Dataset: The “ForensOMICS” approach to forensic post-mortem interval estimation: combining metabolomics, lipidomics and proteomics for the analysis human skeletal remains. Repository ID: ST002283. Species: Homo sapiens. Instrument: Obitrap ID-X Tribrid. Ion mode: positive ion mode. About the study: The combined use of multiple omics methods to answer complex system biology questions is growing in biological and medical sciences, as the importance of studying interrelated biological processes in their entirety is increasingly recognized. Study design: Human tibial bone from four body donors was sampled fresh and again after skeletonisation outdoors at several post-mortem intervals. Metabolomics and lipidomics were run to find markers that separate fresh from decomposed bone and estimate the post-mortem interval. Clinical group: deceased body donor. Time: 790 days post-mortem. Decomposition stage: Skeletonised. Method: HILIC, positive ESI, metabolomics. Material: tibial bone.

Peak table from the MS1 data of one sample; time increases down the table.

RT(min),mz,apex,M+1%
1.79,324.2735,9.4e4,-
1.79,326.3046,6.5e4,-
1.79,487.3598,3.4e5,-
1.79,821.5949,3.4e5,-
1.79,540.4096,2.8e5,-
1.79,335.2785,2.7e5,-
1.79,584.4357,2.6e5,-
1.79,328.2840,2.5e5,-
1.79,688.4833,2.5e5,74
1.79,364.2823,2.1e5,-
1.79,813.5702,2.1e5,47
1.79,352.3059,2.1e5,-
1.79,368.3161,1.8e5,-
1.79,324.2892,1.7e5,-
1.79,349.2943,1.6e5,-
1.79,710.9977,1.5e5,-
1.79,366.2850,1.5e5,-
1.79,836.0858,1.4e5,-
1.80,791.5571,3.2e5,-
1.80,532.3840,3.1e5,-
1.80,628.4628,3.0e5,-
1.80,370.3316,2.7e5,-
1.80,672.4887,2.6e5,-
1.80,100.5208,2.5e5,-
1.80,488.3583,2.5e5,-
1.80,461.3638,2.4e5,-
1.80,100.5228,2.4e5,-
1.80,498.4152,2.3e5,-
1.80,296.2576,1.9e5,-
1.80,716.4362,1.9e5,-
1.80,452.3580,1.8e5,-
1.80,733.0107,1.7e5,-
1.80,291.2159,1.6e5,-
1.80,173.1531,1.5e5,-
1.80,672.4101,1.4e5,-
1.80,337.2350,1.4e5,-
1.80,577.7424,1.4e5,-
1.81,314.2683,2.8e5,-
1.81,279.2312,2.7e5,-
1.81,576.4101,2.3e5,-
1.81,105.4126,2.1e5,-
1.81,256.2266,1.9e5,-
1.81,496.4009,1.8e5,-
1.81,760.5397,1.7e5,-
1.81,335.2190,1.7e5,-
1.81,754.5214,1.6e5,-
1.81,100.6341,1.5e5,-
1.81,712.5069,1.4e5,-
1.81,100.6324,1.4e5,-
1.81,105.5261,1.3e5,-
1.81,330.2631,1.3e5,-
1.81,158.1535,1.3e5,-
1.81,105.5243,1.3e5,-
1.82,814.0724,1.8e5,-
1.82,585.4419,1.7e5,-
1.83,105.4148,2.0e5,-
1.83,110.3044,2.0e5,-
1.83,115.1967,1.7e5,-
1.83,115.1984,1.5e5,-
1.83,120.0880,1.4e5,-
1.84,848.6281,3.3e5,-
1.84,848.5130,3.2e5,-
1.84,629.4678,3.1e5,-
1.84,804.4888,2.8e5,-
1.84,217.1615,2.5e5,-
1.84,358.2408,2.2e5,-
1.84,110.3066,2.1e5,-
1.84,309.2054,1.3e5,-
1.84,102.2981,1.1e5,-
1.85,776.5721,2.7e5,-
1.85,277.2156,2.4e5,-
1.85,311.2210,2.2e5,-
1.86,193.1583,3.4e5,-
1.86,710.4948,3.0e5,-
1.86,639.9744,3.0e5,-
1.86,175.1478,2.5e5,-
1.86,257.1740,2.4e5,-
1.88,211.1687,2.8e5,-
1.88,226.2161,1.7e5,-
1.88,455.3450,1.5e5,-
1.88,214.1796,1.3e5,-
1.89,286.2371,3.1e5,-
1.89,543.8988,2.5e5,-
1.89,499.8722,2.2e5,98
1.89,673.4931,2.0e5,-
1.89,684.0011,1.8e5,-
1.89,543.3393,1.7e5,-
1.89,190.1256,1.1e5,-
1.91,694.9923,3.3e5,-
1.91,570.9126,3.0e5,-
1.92,614.9394,3.5e5,-
1.92,636.9524,3.4e5,-
1.92,133.0856,1.9e5,-
1.92,367.2695,1.2e5,-
1.92,239.1638,1.0e5,-
1.93,293.2106,1.6e5,-
1.93,329.2317,1.3e5,-
1.94,543.3963,3.5e5,-
1.94,258.2059,2.6e5,-
1.94,661.9879,1.9e5,-
